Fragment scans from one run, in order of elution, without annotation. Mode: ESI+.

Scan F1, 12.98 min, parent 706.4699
strong (>30%): 247.212 386.333 577.503 621.460 647.622 669.626 671.633
medium (5-30%): 73.036 100.113 111.044 133.087 149.099 173.091 232.157 291.232 316.216 335.259 345.174 381.380 385.330 388.358 517.450 577.532 621.416 621.443 668.605 671.607 689.286

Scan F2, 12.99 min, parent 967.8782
strong (>30%): 665.596 967.876
medium (5-30%): 384.326 401.352 667.603 683.605 949.874
weak (<5%): 355.293 386.343 949.829

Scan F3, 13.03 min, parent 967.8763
strong (>30%): 665.596 967.877
medium (5-30%): 384.326 401.353 667.611 683.607 949.859
weak (<5%): 386.343

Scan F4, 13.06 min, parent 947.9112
strong (>30%): 645.627 947.909
medium (5-30%): 381.385 647.625 647.646 663.642 929.876
weak (<5%): 645.675 647.666 663.618 663.691 929.908

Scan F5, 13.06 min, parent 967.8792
strong (>30%): 665.597 967.879
medium (5-30%): 384.327 401.353 667.615 683.604 949.873
weak (<5%): 386.345

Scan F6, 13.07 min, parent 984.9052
strong (>30%): 665.598 967.877
medium (5-30%): 384.327 401.353 666.600 667.615 683.604 949.863
weak (<5%): 402.360 948.862 966.866

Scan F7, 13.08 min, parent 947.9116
strong (>30%): 645.625 947.909
medium (5-30%): 381.385 647.639 663.639 929.904
weak (<5%): 364.356

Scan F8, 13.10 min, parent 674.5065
strong (>30%): 358.311 639.577
medium (5-30%): 375.337 384.322 401.349 657.579 657.620 674.498
weak (<5%): 89.062 105.072 355.305 657.473

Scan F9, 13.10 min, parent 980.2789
strong (>30%): 980.276
medium (5-30%): 221.085 281.051 341.019 355.069 415.038 429.090 503.109
weak (<5%): 73.048 147.066 207.032 265.021 267.002 295.103 326.969 369.119 400.985 427.745 475.015 489.048 651.143 725.180 962.856 963.249 963.343 963.864 963.939

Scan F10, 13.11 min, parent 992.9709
strong (>30%): 645.629 724.591 947.901
medium (5-30%): 381.396 663.629 929.904
weak (<5%): 383.415 645.670 663.652 929.867

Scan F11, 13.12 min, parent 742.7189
strong (>30%): 386.339 414.371 665.600 697.652 742.715
medium (5-30%): 382.388 384.327 401.352 403.372 431.392 647.637 683.606 683.657 698.675
weak (<5%): 74.098 105.071 122.098 381.387 402.371 431.412 643.618 646.612 646.641 647.674 665.634 665.659 667.612 682.687

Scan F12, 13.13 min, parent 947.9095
strong (>30%): 645.626 947.907
medium (5-30%): 381.386 663.639 929.900
weak (<5%): 100.116 364.357 627.610 647.656

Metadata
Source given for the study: unidentified soil organisms
Instrument: TripleTOF 5600
Method: positive mode, TripleTOF 5600
Material: soil
Data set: Nitrogen deposition soil samples
